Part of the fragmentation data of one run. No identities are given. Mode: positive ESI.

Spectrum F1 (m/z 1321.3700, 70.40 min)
m=473.688 i=251; m=579.029 i=181; m=619.207 i=178; m=624.672 i=151; m=692.900 i=199; m=708.680 i=268; m=709.933 i=262; m=710.729 i=128; m=712.745 i=134; m=716.869 i=192; m=718.718 i=273; m=719.704 i=357; m=724.579 i=170; m=734.688 i=311; m=736.132 i=133; m=736.822 i=208; m=742.594 i=359; m=746.733 i=162; m=748.662 i=274; m=761.717 i=415; m=777.268 i=247; m=814.849 i=124; m=846.040 i=155; m=924.793 i=122; m=982.032 i=174; m=1020.327 i=157; m=1070.212 i=338; m=1165.146 i=231; m=1233.348 i=188; m=1235.035 i=176; m=1260.428 i=213; m=1261.438 i=246; m=1271.731 i=202; m=1303.245 i=1000; m=1304.746 i=824; m=1312.585 i=210

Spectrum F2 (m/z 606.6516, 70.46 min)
m=294.331 i=120; m=588.788 i=1000; m=589.761 i=213

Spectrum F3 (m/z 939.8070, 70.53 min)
m=312.346 i=126; m=575.692 i=41; m=616.805 i=43; m=629.713 i=65; m=652.820 i=46; m=666.811 i=46; m=681.846 i=69; m=683.692 i=41; m=684.876 i=56; m=687.637 i=41; m=777.000 i=92; m=798.016 i=42; m=824.098 i=47; m=826.418 i=46; m=835.052 i=49; m=849.017 i=47; m=849.993 i=89; m=851.951 i=61; m=852.931 i=78; m=854.815 i=654; m=862.822 i=64; m=876.769 i=56; m=878.874 i=60; m=879.964 i=405; m=880.903 i=83; m=882.003 i=201; m=883.929 i=63; m=893.102 i=63; m=894.088 i=74; m=898.541 i=40; m=904.268 i=119; m=905.045 i=68; m=912.507 i=65; m=921.081 i=255; m=922.019 i=1000; m=922.974 i=384

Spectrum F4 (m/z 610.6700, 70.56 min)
m=591.958 i=1000; m=592.956 i=59

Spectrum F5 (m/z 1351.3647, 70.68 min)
m=281.153 i=339; m=282.207 i=59; m=283.241 i=35; m=295.186 i=62; m=325.116 i=177; m=326.062 i=58; m=327.144 i=93; m=341.157 i=420; m=342.105 i=172; m=343.121 i=170; m=355.091 i=1000; m=356.187 i=342; m=357.160 i=229; m=369.188 i=65; m=370.180 i=40; m=371.169 i=59; m=415.092 i=77; m=415.989 i=46; m=429.138 i=913; m=430.228 i=315; m=431.171 i=352; m=503.205 i=417; m=504.287 i=198; m=505.166 i=144; m=577.179 i=102; m=578.351 i=54; m=651.470 i=28; m=791.665 i=38; m=801.311 i=37; m=1095.421 i=35; m=1096.797 i=38; m=1097.422 i=35; m=1318.066 i=99; m=1319.474 i=183; m=1334.457 i=96; m=1335.538 i=36

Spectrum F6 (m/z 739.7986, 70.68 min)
m=132.138 i=192; m=296.330 i=103; m=300.326 i=13; m=352.393 i=104; m=356.388 i=13; m=590.659 i=73; m=608.668 i=1000

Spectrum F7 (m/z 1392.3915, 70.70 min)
m=576.525 i=173; m=641.724 i=282; m=671.635 i=440; m=704.596 i=336; m=740.126 i=170; m=745.563 i=344; m=778.832 i=134; m=781.724 i=203; m=782.704 i=470; m=787.637 i=346; m=791.327 i=176; m=792.976 i=362; m=793.926 i=196; m=819.835 i=350; m=882.637 i=268; m=895.246 i=275; m=1006.083 i=517; m=1037.776 i=503; m=1082.105 i=924; m=1093.154 i=164; m=1124.501 i=219; m=1171.259 i=151; m=1251.345 i=216; m=1274.839 i=253; m=1297.542 i=287; m=1326.004 i=643; m=1332.748 i=285; m=1333.601 i=425; m=1335.283 i=479; m=1336.235 i=276; m=1349.383 i=580; m=1351.325 i=157; m=1357.868 i=1000; m=1374.754 i=233; m=1375.495 i=604; m=1376.347 i=407

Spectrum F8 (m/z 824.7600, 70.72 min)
m=522.618 i=13; m=523.646 i=288; m=524.590 i=833; m=525.576 i=814; m=526.487 i=19; m=549.631 i=280; m=550.599 i=809; m=551.592 i=1000; m=552.609 i=227; m=553.610 i=226; m=577.651 i=163; m=578.633 i=692; m=579.605 i=902; m=580.255 i=45; m=806.994 i=24; m=807.865 i=283

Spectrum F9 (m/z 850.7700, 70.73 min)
m=549.679 i=291; m=550.651 i=1000; m=551.606 i=937; m=552.419 i=56; m=575.656 i=91; m=576.667 i=282; m=577.677 i=421; m=578.668 i=342; m=579.645 i=389; m=580.715 i=15; m=603.708 i=67; m=604.698 i=262; m=605.674 i=354; m=815.896 i=14; m=833.049 i=36; m=833.927 i=391

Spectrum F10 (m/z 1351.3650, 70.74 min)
m=281.100 i=243; m=282.093 i=72; m=295.087 i=38; m=299.174 i=29; m=324.986 i=127; m=327.060 i=80; m=341.096 i=206; m=342.114 i=147; m=355.117 i=742; m=356.067 i=377; m=369.292 i=65; m=370.269 i=39; m=415.131 i=99; m=416.118 i=33; m=429.213 i=1000; m=430.254 i=417; m=503.303 i=355; m=504.269 i=195; m=520.786 i=33; m=577.327 i=72; m=578.059 i=46; m=650.068 i=55; m=748.915 i=62; m=764.650 i=45; m=947.251 i=29; m=963.064 i=34; m=1095.140 i=46; m=1096.538 i=40; m=1111.536 i=30; m=1211.474 i=36; m=1288.300 i=54; m=1291.491 i=44; m=1308.675 i=27; m=1317.074 i=44; m=1318.444 i=142; m=1333.460 i=31

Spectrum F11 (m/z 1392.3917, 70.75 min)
m=321.072 i=183; m=548.676 i=389; m=584.580 i=566; m=586.404 i=664; m=651.845 i=332; m=737.760 i=132; m=766.835 i=217; m=782.871 i=601; m=789.759 i=386; m=790.818 i=518; m=791.791 i=243; m=1052.938 i=189; m=1067.032 i=532; m=1093.190 i=199; m=1107.044 i=267; m=1148.670 i=245; m=1282.087 i=608; m=1327.348 i=622; m=1332.716 i=749; m=1351.178 i=588; m=1356.336 i=407; m=1357.566 i=235; m=1373.794 i=810; m=1374.488 i=1000

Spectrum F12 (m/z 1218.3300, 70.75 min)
m=296.330 i=22; m=297.334 i=14; m=352.392 i=18; m=353.396 i=16; m=591.660 i=20; m=608.668 i=509; m=609.672 i=1000; m=610.676 i=502

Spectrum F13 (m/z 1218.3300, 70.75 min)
m=591.901 i=10; m=608.874 i=515; m=609.819 i=1000; m=610.765 i=488; m=611.503 i=20

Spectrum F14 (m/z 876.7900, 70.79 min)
m=575.685 i=308; m=576.699 i=938; m=577.638 i=1000; m=578.629 i=41; m=579.728 i=18; m=602.703 i=15; m=603.700 i=114; m=604.703 i=424; m=605.669 i=495; m=606.426 i=29; m=841.958 i=23; m=859.132 i=51; m=859.959 i=395

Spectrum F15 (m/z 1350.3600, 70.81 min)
m=281.151 i=259; m=325.041 i=144; m=327.089 i=55; m=341.158 i=436; m=355.157 i=827; m=356.216 i=44; m=369.382 i=56; m=415.375 i=113; m=429.240 i=1000; m=503.264 i=371; m=564.081 i=34; m=577.322 i=57; m=602.499 i=28; m=669.790 i=47; m=686.774 i=33; m=708.728 i=36; m=737.737 i=41; m=740.232 i=37; m=745.063 i=46; m=749.781 i=28; m=915.872 i=30; m=957.162 i=44; m=1020.600 i=44; m=1095.591 i=35; m=1265.194 i=100; m=1283.494 i=40; m=1285.497 i=49; m=1292.655 i=28; m=1306.135 i=32; m=1308.330 i=57; m=1316.728 i=78; m=1317.496 i=61; m=1332.382 i=180; m=1333.583 i=86; m=1334.841 i=117; m=1341.254 i=95

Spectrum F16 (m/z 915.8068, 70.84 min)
m=549.625 i=75; m=575.612 i=85; m=576.652 i=110; m=577.646 i=162; m=578.616 i=92; m=589.703 i=62; m=590.608 i=117; m=592.625 i=127; m=601.697 i=67; m=603.620 i=70; m=604.606 i=71; m=605.790 i=70; m=614.681 i=131; m=615.678 i=86; m=616.751 i=166; m=617.650 i=133; m=618.673 i=74; m=629.776 i=69; m=630.755 i=103; m=633.803 i=71; m=642.779 i=48; m=643.704 i=94; m=644.685 i=80; m=794.126 i=55; m=812.997 i=59; m=830.922 i=121; m=852.913 i=49; m=855.878 i=248; m=857.611 i=92; m=859.864 i=191; m=880.281 i=102; m=881.026 i=157; m=888.176 i=67; m=897.202 i=273; m=898.105 i=686; m=899.016 i=1000

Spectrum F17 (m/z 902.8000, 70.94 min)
m=340.414 i=18; m=574.630 i=11; m=575.643 i=43; m=576.666 i=115; m=577.646 i=99; m=578.643 i=36; m=579.777 i=32; m=580.733 i=11; m=601.664 i=252; m=602.659 i=822; m=603.632 i=1000; m=604.649 i=455; m=605.652 i=459; m=606.650 i=16; m=629.695 i=38; m=630.684 i=94; m=631.639 i=109; m=632.775 i=11; m=867.077 i=13; m=867.941 i=111; m=884.915 i=113; m=885.911 i=897; m=886.622 i=32

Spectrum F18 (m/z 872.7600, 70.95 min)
m=269.291 i=18; m=271.315 i=11; m=287.252 i=47; m=289.294 i=26; m=313.359 i=29; m=341.339 i=14; m=523.600 i=19; m=547.607 i=30; m=549.631 i=404; m=550.704 i=19; m=551.622 i=1000; m=552.452 i=20; m=571.592 i=62; m=573.619 i=240; m=574.827 i=17; m=575.641 i=325; m=577.646 i=145; m=599.623 i=217; m=600.759 i=12; m=601.658 i=238; m=602.692 i=13; m=603.640 i=416; m=604.409 i=25; m=605.651 i=34; m=627.639 i=23; m=629.657 i=84; m=687.870 i=27; m=837.978 i=84; m=854.029 i=11; m=855.223 i=74; m=855.908 i=506; m=856.877 i=12

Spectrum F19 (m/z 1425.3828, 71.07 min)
m=294.981 i=51; m=325.055 i=258; m=326.070 i=45; m=326.999 i=146; m=341.108 i=375; m=342.077 i=153; m=342.998 i=85; m=355.080 i=1000; m=356.167 i=336; m=357.165 i=220; m=359.032 i=72; m=369.225 i=52; m=385.050 i=40; m=415.109 i=127; m=416.070 i=41; m=429.149 i=910; m=430.227 i=721; m=431.150 i=408; m=503.224 i=422; m=504.280 i=284; m=505.150 i=273; m=575.671 i=43; m=576.719 i=76; m=578.512 i=44; m=823.996 i=71; m=825.912 i=44; m=849.732 i=46; m=850.784 i=62; m=851.762 i=70; m=1096.772 i=52; m=1146.073 i=42; m=1171.156 i=77; m=1392.555 i=174; m=1393.537 i=140; m=1407.462 i=54; m=1408.337 i=52

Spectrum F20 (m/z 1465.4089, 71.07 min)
m=404.366 i=126; m=463.849 i=196; m=801.236 i=131; m=825.977 i=100; m=836.727 i=346; m=837.960 i=481; m=854.832 i=189; m=855.658 i=221; m=861.140 i=181; m=863.884 i=397; m=865.681 i=155; m=867.814 i=142; m=878.682 i=1000; m=880.404 i=197; m=904.977 i=218; m=907.985 i=558; m=1035.657 i=365; m=1070.846 i=114; m=1076.022 i=202; m=1169.998 i=146; m=1179.198 i=115; m=1230.347 i=90; m=1294.247 i=323; m=1310.182 i=486; m=1356.424 i=349; m=1366.498 i=298; m=1372.437 i=278; m=1400.655 i=306; m=1405.292 i=114; m=1406.412 i=490; m=1407.501 i=225; m=1408.353 i=216; m=1413.556 i=155; m=1435.007 i=513; m=1447.502 i=357; m=1449.013 i=643

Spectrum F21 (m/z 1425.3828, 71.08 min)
m=295.133 i=23; m=325.061 i=99; m=326.211 i=103; m=326.967 i=77; m=341.102 i=464; m=341.998 i=146; m=355.047 i=675; m=356.134 i=275; m=369.171 i=88; m=402.088 i=44; m=415.140 i=119; m=416.038 i=38; m=429.140 i=1000; m=430.163 i=281; m=503.106 i=387; m=504.203 i=252; m=550.661 i=27; m=577.457 i=82; m=578.128 i=40; m=726.334 i=40; m=796.857 i=24; m=820.883 i=47; m=849.599 i=117; m=850.691 i=54; m=876.826 i=31; m=971.247 i=23; m=1155.081 i=23; m=1170.050 i=85; m=1272.696 i=26; m=1296.780 i=27; m=1337.252 i=33; m=1338.519 i=25; m=1372.346 i=25; m=1390.962 i=86; m=1392.312 i=194; m=1407.562 i=26

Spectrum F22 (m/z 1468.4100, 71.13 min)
m=599.739 i=382; m=682.875 i=233; m=830.163 i=266; m=838.889 i=286; m=840.832 i=329; m=861.126 i=487; m=862.927 i=204; m=863.882 i=882; m=866.719 i=382; m=875.680 i=331; m=881.932 i=703; m=891.969 i=184; m=893.298 i=242; m=895.648 i=328; m=908.009 i=220; m=934.470 i=303; m=963.785 i=188; m=973.846 i=317; m=983.050 i=365; m=1060.900 i=350; m=1097.464 i=210; m=1098.284 i=187; m=1100.569 i=249; m=1125.246 i=359; m=1170.325 i=198; m=1224.384 i=303; m=1384.709 i=616; m=1392.610 i=272; m=1407.935 i=298; m=1409.429 i=363; m=1410.166 i=303; m=1417.173 i=298; m=1425.611 i=1000; m=1432.351 i=373; m=1450.599 i=612; m=1459.078 i=828

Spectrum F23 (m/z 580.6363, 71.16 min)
m=562.801 i=1000; m=563.803 i=514

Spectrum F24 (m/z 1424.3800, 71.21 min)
m=325.057 i=130; m=327.066 i=34; m=341.088 i=374; m=355.059 i=699; m=358.989 i=42; m=369.199 i=116; m=415.200 i=102; m=429.110 i=1000; m=503.225 i=376; m=575.732 i=277; m=577.001 i=83; m=651.326 i=42; m=813.781 i=28; m=818.888 i=30; m=819.989 i=33; m=821.329 i=36; m=821.979 i=47; m=837.928 i=75; m=849.604 i=355; m=850.741 i=131; m=851.699 i=41; m=863.935 i=46; m=877.722 i=28; m=958.190 i=36; m=1169.101 i=40; m=1172.971 i=28; m=1237.965 i=33; m=1290.663 i=26; m=1344.338 i=30; m=1352.458 i=53; m=1389.000 i=34; m=1389.654 i=29; m=1390.859 i=82; m=1391.697 i=40; m=1395.240 i=28; m=1406.647 i=211

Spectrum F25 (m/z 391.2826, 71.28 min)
m=71.091 i=135; m=113.065 i=322; m=148.975 i=919; m=166.982 i=245; m=261.015 i=214; m=277.933 i=14; m=279.143 i=1000; m=279.921 i=12; m=373.341 i=46

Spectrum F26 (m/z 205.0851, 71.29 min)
m=118.037 i=25; m=122.131 i=34; m=143.123 i=27; m=145.128 i=18; m=148.122 i=21; m=149.123 i=1000; m=150.046 i=30; m=163.077 i=194; m=164.121 i=80; m=169.199 i=26; m=188.207 i=68

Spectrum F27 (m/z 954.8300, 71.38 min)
m=339.319 i=12; m=340.318 i=13; m=601.689 i=32; m=602.690 i=78; m=603.673 i=94; m=604.652 i=78; m=605.673 i=62; m=607.799 i=10; m=627.665 i=30; m=628.680 i=67; m=629.666 i=89; m=630.674 i=98; m=631.776 i=74; m=653.681 i=69; m=654.676 i=200; m=655.688 i=205; m=656.712 i=102; m=657.730 i=90; m=682.746 i=17; m=683.818 i=21; m=847.820 i=11; m=919.060 i=22; m=919.974 i=73; m=937.049 i=376; m=937.985 i=1000; m=938.944 i=21

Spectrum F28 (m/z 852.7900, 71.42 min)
m=524.583 i=23; m=525.641 i=17; m=549.605 i=12; m=550.660 i=34; m=551.649 i=206; m=552.623 i=590; m=553.584 i=600; m=554.341 i=26; m=577.707 i=253; m=578.646 i=854; m=579.592 i=1000; m=580.654 i=23; m=581.635 i=16; m=606.647 i=29; m=607.669 i=43; m=835.010 i=20; m=835.876 i=168

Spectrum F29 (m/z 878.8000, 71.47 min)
m=550.660 i=11; m=551.645 i=12; m=576.647 i=15; m=577.667 i=306; m=578.631 i=943; m=579.614 i=1000; m=580.401 i=36; m=603.664 i=99; m=604.679 i=368; m=605.644 i=449; m=606.474 i=34; m=607.665 i=23; m=844.034 i=12; m=860.974 i=18; m=861.893 i=306

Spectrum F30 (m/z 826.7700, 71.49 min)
m=523.626 i=28; m=524.659 i=81; m=525.630 i=69; m=551.723 i=253; m=552.670 i=864; m=553.626 i=1000; m=554.424 i=38; m=579.690 i=14; m=580.672 i=68; m=581.687 i=79

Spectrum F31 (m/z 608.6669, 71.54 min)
m=296.364 i=179; m=590.797 i=1000; m=591.795 i=408

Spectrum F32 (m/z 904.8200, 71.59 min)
m=576.658 i=16; m=577.670 i=22; m=578.684 i=31; m=579.660 i=34; m=603.696 i=268; m=604.692 i=965; m=605.653 i=1000; m=606.579 i=31; m=607.624 i=14; m=630.694 i=29; m=631.654 i=34; m=632.737 i=14; m=633.673 i=15; m=869.963 i=22; m=887.217 i=40; m=887.957 i=319

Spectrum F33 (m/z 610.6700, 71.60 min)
m=296.331 i=185; m=297.334 i=205; m=298.337 i=27; m=300.325 i=22; m=301.329 i=25; m=352.393 i=142; m=353.397 i=236; m=354.400 i=33; m=356.388 i=17; m=357.391 i=28; m=591.662 i=301; m=592.666 i=85; m=610.676 i=1000

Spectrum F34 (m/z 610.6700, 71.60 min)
m=591.949 i=1000; m=592.923 i=86

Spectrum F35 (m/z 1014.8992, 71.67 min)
m=561.686 i=53; m=577.819 i=64; m=603.711 i=67; m=604.875 i=100; m=605.995 i=62; m=619.806 i=75; m=621.340 i=57; m=633.506 i=40; m=635.559 i=66; m=663.997 i=59; m=675.704 i=45; m=686.803 i=50; m=699.952 i=43; m=703.199 i=79; m=709.946 i=49; m=711.909 i=52; m=715.844 i=72; m=733.784 i=62; m=761.172 i=37; m=882.030 i=94; m=913.361 i=40; m=914.857 i=71; m=920.155 i=57; m=937.252 i=60; m=939.228 i=40; m=940.905 i=50; m=954.113 i=62; m=956.941 i=55; m=959.187 i=59; m=969.439 i=45; m=979.198 i=100; m=980.233 i=145; m=980.931 i=55; m=985.616 i=38; m=997.186 i=1000; m=998.201 i=318

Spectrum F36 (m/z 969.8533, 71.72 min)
m=494.076 i=34; m=603.627 i=97; m=622.786 i=51; m=630.741 i=71; m=631.807 i=51; m=632.759 i=74; m=643.615 i=132; m=644.842 i=59; m=649.789 i=76; m=650.815 i=240; m=663.636 i=41; m=664.716 i=40; m=669.739 i=102; m=670.763 i=70; m=678.750 i=46; m=686.786 i=37; m=688.859 i=43; m=768.882 i=72; m=782.765 i=45; m=882.873 i=45; m=885.003 i=214; m=909.025 i=76; m=910.033 i=345; m=911.322 i=64; m=912.114 i=85; m=913.017 i=42; m=914.077 i=71; m=924.209 i=37; m=926.213 i=46; m=929.001 i=62; m=934.027 i=145; m=937.003 i=40; m=951.139 i=365; m=952.122 i=1000; m=953.030 i=576; m=953.896 i=47

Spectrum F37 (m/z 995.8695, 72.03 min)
m=519.478 i=72; m=539.594 i=48; m=581.723 i=40; m=603.689 i=117; m=676.073 i=64; m=687.997 i=50; m=696.696 i=37; m=707.853 i=51; m=711.713 i=65; m=719.702 i=43; m=722.805 i=66; m=743.214 i=71; m=752.293 i=47; m=789.872 i=53; m=837.981 i=57; m=842.066 i=43; m=869.983 i=59; m=880.302 i=69; m=893.998 i=92; m=906.242 i=96; m=908.354 i=80; m=910.985 i=373; m=932.179 i=45; m=935.967 i=570; m=936.624 i=38; m=938.078 i=202; m=939.971 i=50; m=948.181 i=44; m=950.046 i=116; m=952.030 i=77; m=960.180 i=157; m=964.006 i=50; m=977.375 i=155; m=978.254 i=1000; m=979.116 i=466; m=980.170 i=44

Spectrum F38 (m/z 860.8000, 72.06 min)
m=267.301 i=118; m=538.735 i=48; m=539.757 i=27; m=561.699 i=456; m=562.720 i=43; m=563.659 i=235; m=575.710 i=210; m=576.734 i=58; m=577.673 i=109; m=578.666 i=137; m=587.702 i=316; m=589.676 i=572; m=591.824 i=32; m=594.660 i=85; m=601.740 i=94; m=602.649 i=205; m=603.684 i=257; m=604.646 i=204; m=607.197 i=49; m=608.563 i=49; m=615.666 i=49; m=634.698 i=23; m=660.056 i=23; m=720.022 i=29; m=758.931 i=37; m=773.747 i=33; m=799.932 i=26; m=800.935 i=59; m=801.843 i=45; m=804.875 i=28; m=824.786 i=28; m=825.950 i=52; m=828.887 i=38; m=842.144 i=175; m=843.194 i=662; m=843.964 i=1000

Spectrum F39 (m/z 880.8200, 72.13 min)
m=551.744 i=45; m=552.708 i=138; m=553.685 i=118; m=577.724 i=239; m=578.723 i=757; m=579.687 i=1000; m=580.668 i=708; m=581.646 i=651; m=582.510 i=16; m=597.579 i=10; m=605.760 i=184; m=606.737 i=649; m=607.688 i=747; m=608.818 i=14; m=634.760 i=13; m=635.846 i=18; m=863.031 i=27; m=863.974 i=194

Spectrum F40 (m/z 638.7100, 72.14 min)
m=619.979 i=1000; m=620.977 i=110

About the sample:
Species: Homo sapiens
Mass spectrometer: LTQ Orbitrap Velos
Study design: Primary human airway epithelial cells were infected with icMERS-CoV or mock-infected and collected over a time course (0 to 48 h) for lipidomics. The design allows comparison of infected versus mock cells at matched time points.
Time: 48 h
Method: lipidomics, positive mode, LTQ Orbitrap Velos, HSS T3 column
Extract: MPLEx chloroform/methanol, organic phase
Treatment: mock infection
Material: primary human airway epithelial cells
Data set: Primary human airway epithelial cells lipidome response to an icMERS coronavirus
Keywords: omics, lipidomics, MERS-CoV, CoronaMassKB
